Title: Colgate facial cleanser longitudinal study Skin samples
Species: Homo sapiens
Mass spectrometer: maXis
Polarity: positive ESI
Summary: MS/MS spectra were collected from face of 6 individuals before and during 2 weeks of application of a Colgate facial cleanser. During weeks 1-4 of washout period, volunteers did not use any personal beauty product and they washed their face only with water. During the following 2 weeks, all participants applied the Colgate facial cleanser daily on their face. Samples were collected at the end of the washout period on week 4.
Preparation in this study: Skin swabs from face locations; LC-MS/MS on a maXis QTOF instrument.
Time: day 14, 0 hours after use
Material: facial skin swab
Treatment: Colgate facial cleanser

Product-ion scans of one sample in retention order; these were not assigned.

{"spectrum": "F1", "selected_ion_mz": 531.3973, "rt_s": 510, "peaks": [[99.079, 57], [101.095, 50], [115.075, 111], [115.111, 747], [116.116, 49], [117.091, 999], [117.117, 20], [118.095, 99], [133.087, 22], [159.140, 69], [173.118, 62], [173.154, 577], [174.159, 71], [175.133, 809], [176.139, 105], [191.129, 22], [231.198, 56], [233.176, 394], [234.179, 64], [289.236, 21], [291.218, 225], [292.221, 33], [349.259, 91], [407.298, 51], [426.323, 20], [465.344, 41], [483.365, 22], [523.397, 21]]}

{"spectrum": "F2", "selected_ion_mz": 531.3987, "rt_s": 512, "peaks": [[97.104, 15], [101.096, 79], [115.076, 111], [115.112, 445], [116.081, 16], [116.116, 49], [117.091, 999], [118.096, 64], [135.103, 14], [137.108, 22], [159.138, 30], [173.154, 623], [174.157, 83], [175.133, 722], [176.137, 68], [177.137, 26], [231.163, 16], [231.193, 26], [233.176, 337], [234.179, 70], [251.193, 17], [291.217, 141], [349.259, 115], [407.300, 35], [408.312, 15], [425.311, 26], [465.343, 23], [483.365, 16]]}

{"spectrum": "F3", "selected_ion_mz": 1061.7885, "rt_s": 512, "peaks": [[97.102, 34], [101.095, 32], [115.110, 168], [117.091, 76], [159.135, 40], [173.153, 999], [174.155, 113], [175.134, 84], [177.151, 46], [191.164, 33], [231.194, 490], [232.196, 116], [247.184, 40], [249.207, 177], [250.207, 86], [289.235, 134], [293.224, 31], [307.247, 70], [347.279, 102], [348.278, 115], [366.297, 51], [405.315, 47], [407.295, 46], [408.291, 44], [423.323, 45], [463.360, 51], [481.356, 40], [1061.788, 117]]}

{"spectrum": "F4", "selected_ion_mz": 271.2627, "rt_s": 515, "peaks": [[85.096, 46], [115.110, 142], [122.106, 112], [195.146, 100], [243.247, 68], [271.266, 999]]}

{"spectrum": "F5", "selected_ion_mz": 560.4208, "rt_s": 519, "peaks": [[99.081, 83], [101.095, 70], [115.074, 58], [115.111, 529], [116.113, 43], [117.090, 999], [118.093, 74], [159.135, 31], [173.117, 25], [173.153, 660], [174.154, 94], [175.132, 740], [176.134, 66], [231.193, 78], [232.197, 17], [233.173, 446], [234.176, 73], [251.183, 17], [291.217, 187], [292.220, 21], [309.230, 31], [349.257, 104], [350.260, 25], [367.261, 20], [407.302, 48], [425.308, 43], [465.342, 38], [523.379, 23]]}

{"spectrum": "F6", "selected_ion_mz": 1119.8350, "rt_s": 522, "peaks": [[115.112, 436], [116.116, 56], [117.092, 180], [159.137, 44], [173.153, 999], [174.158, 127], [175.130, 59], [189.150, 44], [191.164, 77], [231.194, 666], [232.198, 112], [233.173, 219], [249.203, 195], [250.206, 57], [253.145, 47], [289.234, 119], [290.235, 52], [291.210, 72], [307.248, 186], [308.262, 54], [347.280, 124], [348.281, 58], [349.253, 45], [365.288, 98], [405.324, 91], [425.308, 75], [463.374, 95], [1119.833, 209]]}

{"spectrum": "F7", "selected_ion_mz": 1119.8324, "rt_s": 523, "peaks": [[115.113, 686], [173.154, 999], [174.154, 204], [175.128, 214], [175.164, 131], [191.170, 108], [231.195, 666], [232.195, 167], [233.167, 93], [247.189, 163], [249.202, 390], [275.222, 105], [289.238, 355], [290.237, 161], [291.219, 135], [347.279, 319], [349.252, 113], [349.283, 109], [365.281, 113], [366.300, 92], [406.327, 116], [407.295, 153], [446.105, 97], [463.365, 195], [541.386, 108], [597.462, 99], [713.547, 122], [1119.831, 496]]}

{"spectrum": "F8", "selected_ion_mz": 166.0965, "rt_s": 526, "peaks": [[97.076, 49], [123.094, 190], [124.088, 176], [166.100, 999]]}

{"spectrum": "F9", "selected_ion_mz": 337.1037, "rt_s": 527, "peaks": [[97.106, 46], [111.118, 311], [169.157, 199], [170.144, 191], [193.077, 182], [198.180, 224], [249.160, 203], [277.179, 178], [291.189, 187], [303.300, 203], [321.308, 568], [335.128, 75], [335.166, 261], [335.221, 294], [337.102, 999]]}

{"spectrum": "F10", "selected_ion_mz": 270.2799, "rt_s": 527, "peaks": [[105.961, 23], [111.116, 90], [113.057, 68], [150.133, 28], [168.131, 60], [185.150, 80], [194.002, 22], [211.209, 60], [233.145, 62], [243.111, 57], [270.276, 999]]}

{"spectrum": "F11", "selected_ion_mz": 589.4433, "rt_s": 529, "peaks": [[97.101, 25], [99.080, 39], [101.097, 107], [115.075, 118], [115.112, 739], [116.115, 59], [117.091, 999], [118.095, 72], [157.121, 27], [159.136, 40], [173.118, 36], [173.154, 861], [174.158, 67], [175.133, 861], [176.135, 96], [231.195, 117], [232.195, 37], [233.175, 627], [234.180, 78], [289.240, 25], [291.217, 239], [292.220, 30], [349.258, 134], [367.270, 25], [407.294, 50], [408.302, 36], [465.344, 50], [523.382, 23]]}

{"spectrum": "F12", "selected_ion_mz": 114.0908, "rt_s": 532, "peaks": [[95.059, 113], [114.091, 999]]}

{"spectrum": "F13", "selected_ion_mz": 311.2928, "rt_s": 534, "peaks": [[155.141, 131], [182.197, 234], [205.150, 190], [234.179, 138], [247.237, 169], [253.142, 141], [265.257, 999], [270.288, 207], [276.134, 62], [294.211, 165], [309.127, 162]]}

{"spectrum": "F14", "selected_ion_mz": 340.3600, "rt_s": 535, "peaks": [[116.070, 30], [175.113, 45], [182.089, 21], [226.217, 67], [227.137, 67], [253.143, 51], [265.256, 56], [290.293, 103], [295.184, 53], [295.346, 86], [321.162, 79], [321.252, 37], [338.340, 67], [340.360, 999]]}

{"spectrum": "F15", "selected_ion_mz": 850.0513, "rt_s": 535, "peaks": [[157.122, 15], [165.941, 15], [185.191, 17], [246.921, 17], [247.938, 16], [256.969, 24], [258.965, 19], [266.936, 17], [319.935, 32], [320.928, 16], [331.965, 15], [339.948, 29], [351.211, 15], [431.946, 26], [451.938, 17], [543.966, 36], [544.966, 16], [563.968, 25], [564.968, 23], [611.935, 17], [655.977, 37], [675.981, 103], [676.991, 35], [693.995, 15], [808.004, 999], [809.008, 167], [810.022, 48], [850.050, 412]]}

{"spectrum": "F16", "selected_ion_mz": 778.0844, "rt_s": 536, "peaks": [[84.079, 91], [97.065, 106], [117.090, 166], [175.140, 194], [204.016, 90], [215.970, 70], [246.924, 103], [253.220, 262], [254.218, 103], [256.976, 70], [262.187, 78], [269.210, 81], [295.997, 73], [299.936, 86], [319.158, 81], [347.981, 92], [355.080, 70], [429.077, 74], [561.986, 102], [563.978, 106], [581.977, 148], [663.455, 77], [693.995, 999], [694.987, 211], [736.049, 342], [737.044, 78], [738.047, 78], [775.570, 135]]}

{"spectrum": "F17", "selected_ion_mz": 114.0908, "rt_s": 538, "peaks": [[81.606, 48], [114.091, 999]]}

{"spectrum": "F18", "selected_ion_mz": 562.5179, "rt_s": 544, "peaks": [[97.104, 306], [117.070, 252], [139.072, 261], [191.181, 396], [213.104, 207], [244.157, 279], [251.199, 198], [262.243, 257], [263.234, 261], [277.207, 283], [280.267, 999], [281.262, 248], [282.277, 301], [290.271, 216], [291.215, 419], [293.211, 175], [307.185, 225], [308.275, 216], [311.168, 180], [324.275, 180], [326.293, 198], [327.333, 297], [515.304, 324], [516.294, 252], [517.313, 292], [559.396, 513], [560.344, 194], [562.510, 580]]}

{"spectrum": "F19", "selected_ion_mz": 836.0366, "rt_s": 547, "peaks": [[99.077, 181], [115.113, 307], [117.093, 386], [118.096, 538], [175.128, 564], [203.129, 442], [231.197, 267], [243.944, 254], [244.158, 221], [247.941, 188], [251.198, 175], [267.234, 617], [292.218, 171], [302.702, 181], [311.272, 171], [322.244, 244], [349.261, 171], [350.269, 224], [421.998, 218], [471.957, 363], [524.460, 195], [539.414, 178], [563.374, 208], [675.975, 290], [775.543, 181], [807.971, 274], [808.018, 284], [836.046, 999]]}

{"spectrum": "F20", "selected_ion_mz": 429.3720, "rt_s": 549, "peaks": [[81.068, 110], [109.098, 65], [159.114, 85], [163.111, 248], [165.088, 270], [166.092, 217], [175.116, 163], [190.153, 110], [191.105, 67], [203.127, 239], [204.132, 97], [205.126, 74], [212.141, 67], [215.135, 104], [218.118, 122], [219.140, 80], [229.109, 94], [261.178, 65], [269.209, 87], [315.262, 104], [316.252, 51], [325.327, 90], [341.024, 57], [411.682, 88], [412.363, 80], [427.288, 295], [427.383, 65], [429.368, 999]]}

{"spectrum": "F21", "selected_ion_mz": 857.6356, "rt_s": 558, "peaks": [[95.082, 517], [118.093, 473], [175.130, 657], [215.162, 430], [231.160, 395], [233.170, 675], [250.265, 324], [261.163, 280], [271.232, 614], [281.257, 622], [372.263, 561], [381.221, 298], [407.284, 377], [417.314, 403], [452.330, 473], [463.347, 500], [483.344, 596], [490.340, 298], [520.462, 596], [601.423, 403], [604.416, 289], [607.382, 333], [777.537, 289], [784.624, 368], [853.522, 316], [853.672, 999], [854.655, 877], [855.702, 543]]}

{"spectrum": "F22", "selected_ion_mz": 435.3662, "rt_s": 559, "peaks": [[98.983, 999], [111.076, 188], [116.994, 208], [123.076, 125], [243.027, 102], [281.166, 153], [309.205, 107], [405.363, 107], [419.283, 99]]}

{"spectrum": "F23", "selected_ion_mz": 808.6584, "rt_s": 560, "peaks": [[98.106, 48], [113.062, 40], [117.094, 136], [133.088, 42], [167.139, 61], [175.137, 37], [177.111, 170], [182.082, 37], [213.180, 37], [229.215, 42], [233.232, 47], [251.139, 42], [255.230, 45], [258.094, 34], [263.240, 51], [265.168, 28], [267.235, 50], [281.247, 999], [282.247, 147], [283.246, 34], [291.222, 48], [295.259, 36], [307.255, 37], [350.256, 57], [356.265, 43], [452.337, 35], [728.604, 33], [808.653, 703]]}

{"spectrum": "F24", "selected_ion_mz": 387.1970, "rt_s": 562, "peaks": [[129.054, 177], [229.908, 63], [245.214, 137], [251.001, 92], [259.226, 71], [266.945, 95], [309.215, 98], [337.233, 137], [342.206, 111], [343.176, 130], [385.249, 100], [385.297, 111], [385.359, 267], [387.202, 999]]}

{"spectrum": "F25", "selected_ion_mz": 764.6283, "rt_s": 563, "peaks": [[87.043, 47], [99.082, 47], [111.062, 44], [115.073, 47], [173.149, 41], [175.131, 35], [219.208, 189], [227.201, 37], [229.211, 71], [233.176, 95], [239.199, 38], [241.207, 35], [255.236, 52], [281.247, 956], [282.245, 176], [283.261, 46], [325.281, 51], [327.208, 62], [333.247, 40], [348.234, 41], [349.254, 36], [430.292, 35], [455.340, 52], [465.184, 41], [495.348, 35], [528.257, 38], [739.492, 36], [764.621, 999]]}

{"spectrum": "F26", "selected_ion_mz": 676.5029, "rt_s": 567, "peaks": [[99.080, 32], [101.095, 94], [115.075, 133], [115.111, 680], [116.115, 42], [117.091, 952], [118.094, 62], [157.122, 34], [159.139, 43], [173.117, 36], [173.153, 999], [174.156, 107], [175.133, 767], [176.136, 64], [231.195, 195], [232.197, 42], [233.174, 468], [234.178, 50], [281.244, 32], [289.235, 26], [291.217, 253], [292.218, 46], [349.257, 157], [367.267, 25], [407.301, 96], [408.304, 25], [465.340, 56], [523.383, 32]]}

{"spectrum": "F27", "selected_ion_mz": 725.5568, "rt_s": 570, "peaks": [[94.066, 32], [175.135, 31], [210.141, 17], [249.208, 19], [273.081, 25], [281.242, 59], [282.251, 38], [289.230, 18], [293.303, 34], [307.267, 48], [314.303, 23], [316.139, 21], [349.259, 32], [373.156, 28], [381.307, 27], [415.286, 21], [471.332, 35], [487.326, 26], [495.271, 29], [543.366, 16], [554.270, 26], [564.490, 16], [607.418, 27], [649.471, 16], [704.593, 17], [722.505, 29], [723.594, 56], [725.551, 999]]}

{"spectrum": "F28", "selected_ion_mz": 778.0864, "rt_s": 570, "peaks": [[157.122, 42], [162.102, 52], [173.120, 76], [175.129, 52], [243.948, 46], [246.924, 40], [253.226, 144], [269.247, 57], [281.240, 41], [283.259, 43], [284.256, 43], [287.189, 48], [298.239, 45], [325.270, 58], [337.939, 44], [348.966, 43], [413.001, 45], [449.959, 93], [469.962, 76], [561.964, 82], [693.990, 999], [694.922, 52], [694.988, 157], [717.576, 43], [736.037, 390], [737.031, 57], [775.553, 77], [778.092, 344]]}

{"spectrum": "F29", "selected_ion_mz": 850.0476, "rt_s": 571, "peaks": [[87.040, 45], [117.088, 40], [133.091, 27], [161.032, 24], [203.127, 30], [221.143, 24], [223.056, 28], [236.956, 33], [256.179, 31], [281.242, 71], [291.210, 24], [295.266, 31], [309.278, 48], [320.910, 34], [355.072, 75], [371.100, 83], [399.027, 30], [445.124, 31], [471.962, 29], [543.965, 80], [583.969, 64], [655.975, 53], [675.981, 79], [808.007, 999], [809.006, 158], [810.012, 32], [847.645, 26], [850.050, 355]]}

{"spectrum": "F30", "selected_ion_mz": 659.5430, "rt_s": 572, "peaks": [[97.102, 63], [118.090, 43], [123.115, 71], [171.131, 46], [175.131, 70], [177.122, 74], [191.068, 58], [219.209, 70], [229.217, 157], [253.214, 46], [263.233, 42], [281.246, 999], [282.251, 290], [283.254, 60], [295.260, 45], [307.244, 66], [309.282, 80], [325.269, 58], [383.237, 58], [390.259, 41], [413.335, 87], [435.335, 72], [519.387, 76], [521.405, 53], [557.549, 69], [641.559, 48], [656.522, 75], [657.517, 46]]}
